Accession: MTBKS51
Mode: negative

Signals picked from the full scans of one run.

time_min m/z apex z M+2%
12.18 174.832 7.7e0 - -
12.19 217.865 8.1e0 - -
12.19 199.858 2.4e1 - -
12.19 197.810 2.3e1 - -
12.20 125.927 2.0e1 - -
12.20 137.892 3.0e0 - -
12.21 160.843 1.8e1 - -
12.21 309.190 5.1e0 - -
12.22 100.931 3.2e1 - -
12.22 173.878 1.4e1 - -
12.22 123.898 7.1e0 - -
12.23 200.855 1.5e1 - -
12.23 127.882 1.5e1 - -
12.23 174.874 1.3e1 - -
12.23 118.933 1.3e1 - -
12.23 146.938 8.9e0 - -
12.23 112.985 8.3e0 - -
12.24 101.936 1.6e1 - -
12.24 151.878 8.1e0 - -
12.24 118.994 6.1e0 - -
12.24 134.986 5.1e0 - -
12.25 125.877 2.2e1 - -
12.25 162.838 1.5e1 - -
12.25 126.934 6.2e0 - -
12.26 172.863 1.4e1 - -
12.26 272.792 1.0e1 - -
12.27 183.013 1.1e1 - -
12.27 180.856 6.1e0 - -
12.27 276.792 4.1e0 - -
12.28 208.832 9.1e0 - -
12.29 102.951 2.2e1 - -
12.29 199.853 1.9e1 - -
12.29 429.799 5.1e0 - -
12.30 311.174 1.9e1 - -
12.30 145.928 1.0e1 - -
12.30 325.188 8.3e0 - -
12.30 118.906 6.1e0 - -
12.30 132.905 3.0e0 - -
12.32 170.834 2.1e1 - -
12.32 134.986 7.9e0 - -
12.33 161.859 9.8e0 - -
12.34 101.933 1.2e1 - -
12.34 118.991 8.3e0 - -
12.35 161.868 1.1e1 - -
12.35 162.983 1.0e1 - -
12.35 155.868 6.1e0 - -
12.35 102.946 1.9e1 - -
12.35 176.852 8.1e0 - -
12.36 125.871 1.7e1 - -
12.36 207.832 1.0e1 - -
12.37 117.926 3.4e1 - -
12.37 151.879 5.3e0 - -
12.38 127.875 1.2e1 - -
12.38 183.010 9.1e0 - -
12.39 325.179 8.1e0 - -
12.40 125.932 2.2e1 - -
12.40 195.821 1.5e1 - -
12.40 101.929 1.3e1 - -
12.41 153.872 1.0e1 - -
12.41 118.931 1.5e1 - -
12.41 143.864 6.1e0 - -
12.43 144.927 1.4e1 - -
12.44 206.828 8.1e0 - -
12.45 174.830 1.1e1 - -
12.45 127.869 1.0e1 - -
12.45 199.809 9.1e0 - -
12.45 182.861 3.5e0 - -
12.46 405.268 1.8e1 - -
12.46 179.840 3.8e0 - -
12.46 160.845 1.5e1 - -
12.46 162.984 1.2e1 - -
12.46 198.865 6.1e0 - -
12.46 126.884 4.1e0 - -
12.47 162.838 2.0e1 - -
12.47 176.861 5.1e0 - -
12.47 811.484 3.0e0 - -
12.49 136.889 1.6e1 - -
12.49 205.834 4.3e0 - -
12.51 134.898 3.4e1 - -
12.51 206.972 1.4e1 - -
12.52 421.229 8.1e0 - -
12.52 183.014 7.0e0 - -
12.53 405.266 2.0e1 - -
12.53 114.932 1.5e1 - -
12.53 123.906 6.1e0 - -
12.54 213.861 5.1e0 - -
12.54 183.859 4.1e0 - -
12.56 125.879 1.7e1 - -
12.56 143.989 4.1e0 - -
12.57 309.171 1.2e1 - -
12.57 103.922 9.1e0 - -
12.57 113.927 8.1e0 - -
12.57 429.813 5.1e0 - -
12.58 160.848 1.6e1 - -
12.59 445.238 5.1e0 - -
12.59 177.862 4.1e0 - -
12.60 117.930 3.3e1 - -
12.60 125.930 2.1e1 - -
12.60 159.871 7.1e0 - -
12.61 134.894 3.3e1 - -
